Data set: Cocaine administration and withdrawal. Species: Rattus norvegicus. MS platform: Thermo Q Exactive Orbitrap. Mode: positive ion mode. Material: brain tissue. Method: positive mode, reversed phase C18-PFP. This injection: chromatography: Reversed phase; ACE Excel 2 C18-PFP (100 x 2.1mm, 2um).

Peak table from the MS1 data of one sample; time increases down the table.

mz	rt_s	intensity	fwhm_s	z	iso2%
329.5	258	2.9e4	6	-	-
986.1	258	3.4e4	2	-	-
380.2	258	2.4e4	3	-	-
546.7	259	7.7e4	2	1	-
548.0	259	4.9e4	3	-	-
968.0	259	3.9e4	4	1	-
886.3	259	3.2e4	3	-	-
965.0	259	2.8e4	4	-	-
962.9	259	2.6e4	4	-	-
554.2	259	7.7e4	2	-	-
541.2	259	6.4e4	2	1	-
865.4	259	4.8e4	6	-	-
913.8	259	3.7e4	1	-	-
957.7	259	3.4e4	2	1	-
967.3	259	2.7e4	2	-	-
548.6	259	2.6e4	3	-	-
819.5	259	2.6e4	3	-	-
329.1	259	2.6e4	6	-	-
820.2	259	2.5e4	2	-	-
953.3	259	2.4e4	5	-	-
964.6	259	2.3e4	9	-	-
953.7	260	3.7e4	4	1	-
812.1	260	3.4e4	2	-	-
991.7	260	3.3e4	3	-	-
952.9	260	2.9e4	4	-	-
568.8	260	1.0e5	3	1	-
561.5	260	9.9e4	2	1	-
555.6	260	7.0e4	2	-	-
837.6	260	3.7e4	3	-	-
865.7	260	3.4e4	3	-	-
841.7	260	3.1e4	2	-	-
445.3	260	2.8e4	3	-	-
209.3	260	2.5e4	3	-	-
556.3	260	2.4e4	3	1	-
550.1	260	5.9e4	2	-	-
872.7	260	4.1e4	3	-	-
881.8	260	3.7e4	3	-	-
739.7	260	3.7e4	2	-	-
998.9	260	3.5e4	6	-	-
228.1	260	3.2e4	5	-	-
232.1	260	3.2e4	11	-	-
946.5	260	3.0e4	4	-	-
814.7	260	2.8e4	2	-	-
853.5	260	2.4e4	3	-	-
576.2	261	6.8e4	2	-	-
980.8	261	5.5e4	2	-	-
175.0	261	5.3e4	44	-	-
991.0	261	5.2e4	4	-	-
208.9	261	5.2e4	34	-	-
231.0	261	4.9e4	3	-	-
918.7	261	2.5e4	3	-	-
854.8	261	2.4e4	3	-	-
863.8	261	2.3e4	2	1	-
982.7	261	8.0e4	3	-	-
987.7	261	6.6e4	4	-	-
570.2	261	6.5e4	3	1	-
577.2	261	5.0e4	2	-	-
934.4	261	5.0e4	3	1	-
564.7	261	4.5e4	3	-	-
984.1	261	4.1e4	4	-	-
452.5	261	3.8e4	2	-	-
581.4	261	3.5e4	3	-	-
453.5	261	3.5e4	4	-	-
927.2	261	2.8e4	4	-	-
214.1	261	2.5e4	10	-	-
242.0	262	7.9e4	2	-	-
920.8	262	6.9e4	4	-	-
915.1	262	3.8e4	2	-	-
947.4	262	3.8e4	3	1	-
268.3	262	3.0e4	7	-	-
988.0	262	1.0e5	3	-	-
598.2	262	8.9e4	2	-	-
832.8	262	7.6e4	3	-	-
591.0	262	7.3e4	2	1	-
987.1	262	6.1e4	3	-	-
585.4	262	5.7e4	2	1	-
908.8	262	5.7e4	4	1	-
989.6	262	5.1e4	3	-	-
922.1	262	4.8e4	4	1	-
994.5	262	4.0e4	4	1	-
452.0	262	3.9e4	4	-	-
885.6	262	3.0e4	1	1	-
926.0	262	2.8e4	4	-	-
933.4	262	2.4e4	3	-	-
976.6	263	9.3e4	3	1	-
909.3	263	7.5e4	3	-	-
926.8	263	5.5e4	3	1	-
996.9	263	4.1e4	3	1	-
827.4	263	3.2e4	4	-	-
330.1	263	3.1e4	10	-	-
765.3	263	2.7e4	3	-	-
984.7	263	2.6e4	4	-	-
591.6	263	2.3e4	4	-	-
454.4	263	7.5e4	6	1	28
914.5	263	6.6e4	2	1	-
599.7	263	5.6e4	2	1	-
845.6	263	5.4e4	3	-	-
920.0	263	4.0e4	4	-	-
605.5	263	6.0e4	2	-	-
463.0	263	6.0e4	2	-	-
612.7	263	5.2e4	2	1	-
464.3	263	5.1e4	2	-	-
593.8	263	2.5e4	2	-	-
985.9	264	3.9e4	3	-	-
614.3	264	2.9e4	3	-	-
475.4	264	2.8e4	4	-	-
474.0	264	6.4e4	3	-	-
627.6	264	2.9e4	2	-	-
621.1	264	2.9e4	1	-	-
608.6	264	2.6e4	2	-	-
469.6	264	2.5e4	3	-	-
461.0	264	2.4e4	2	-	-
480.2	265	2.6e4	3	-	-
467.7	265	2.6e4	6	-	-
486.3	265	7.2e4	4	1	-
485.0	265	5.8e4	3	-	-
472.3	265	3.2e4	2	-	-
640.5	266	6.7e4	2	-	-
951.3	266	3.5e4	2	-	-
981.1	266	3.0e4	1	1	-
642.0	266	2.6e4	2	-	-
852.4	266	2.5e4	3	-	-
497.2	266	6.0e4	2	-	-
657.0	266	4.4e4	3	-	-
643.8	266	2.5e4	3	-	-
206.9	267	6.9e4	23	-	-
655.2	267	6.3e4	3	-	-
946.2	267	5.1e4	3	1	-
290.2	267	5.1e4	3	-	-
491.9	267	5.0e4	3	-	-
811.0	267	4.2e4	4	-	-
894.0	267	4.0e4	3	1	-
479.0	267	3.7e4	5	-	-
857.0	267	3.1e4	3	-	-
775.8	267	2.8e4	3	-	-
957.0	267	2.8e4	1	1	-
851.0	267	2.7e4	4	-	-
996.5	267	2.5e4	2	-	-
483.0	267	2.4e4	2	-	-
873.0	267	1.0e5	2	1	20
187.0	267	9.1e4	71	-	-
959.7	267	4.6e4	2	-	-
502.9	267	4.4e4	2	-	-
508.2	267	4.3e4	2	1	-
890.1	267	4.1e4	3	1	-
236.1	267	4.0e4	3	-	-
808.6	267	3.9e4	3	-	-
494.0	267	3.8e4	2	-	-
885.5	267	3.1e4	3	-	-
489.6	267	2.8e4	3	-	-
882.3	267	2.6e4	4	-	-
249.2	267	2.4e4	5	-	-
865.6	267	9.7e4	4	-	-
829.5	267	6.9e4	1	-	-
464.8	267	6.5e4	2	-	-
506.9	267	5.8e4	3	-	-
877.8	267	5.5e4	2	-	-
953.7	267	3.6e4	3	1	-
833.8	267	3.4e4	3	-	-
887.1	267	3.3e4	4	-	-
892.5	267	3.2e4	3	1	-
900.1	267	3.0e4	2	1	-
943.9	267	3.0e4	3	-	-
876.1	267	3.0e4	3	-	-
938.6	267	2.9e4	3	-	-
658.6	267	2.7e4	2	-	-
870.2	267	2.6e4	2	-	-
495.4	267	2.5e4	5	-	-
504.0	267	2.4e4	3	-	-
871.1	268	8.9e4	2	1	-
518.0	268	8.4e4	2	-	-
803.5	268	8.2e4	3	-	-
871.6	268	8.0e4	3	-	-
884.2	268	6.2e4	3	1	-
876.7	268	5.8e4	3	-	-
513.6	268	4.1e4	2	1	-
851.4	268	3.7e4	4	-	-
887.6	268	3.6e4	3	-	-
470.9	268	3.0e4	2	-	-
903.8	268	2.7e4	2	-	-
794.7	268	2.5e4	2	-	-
510.5	268	2.4e4	3	-	-
247.1	268	9.1e4	2	-	-
449.3	268	9.1e4	2	1	26
883.3	268	5.8e4	3	-	-
818.3	268	5.4e4	3	1	-
255.2	268	5.3e4	3	-	-
797.8	268	5.2e4	2	1	-
816.4	268	4.0e4	2	-	-
283.9	268	4.0e4	3	-	-
831.0	268	3.8e4	3	-	-
809.0	268	3.7e4	3	-	-
448.2	268	3.4e4	2	-	-
500.9	268	3.1e4	3	-	-
248.2	268	3.1e4	3	-	-
511.7	268	3.0e4	3	-	-
516.1	268	2.6e4	3	-	-
686.3	268	2.5e4	3	-	-
860.0	268	2.5e4	4	-	-
254.2	268	2.5e4	14	-	-
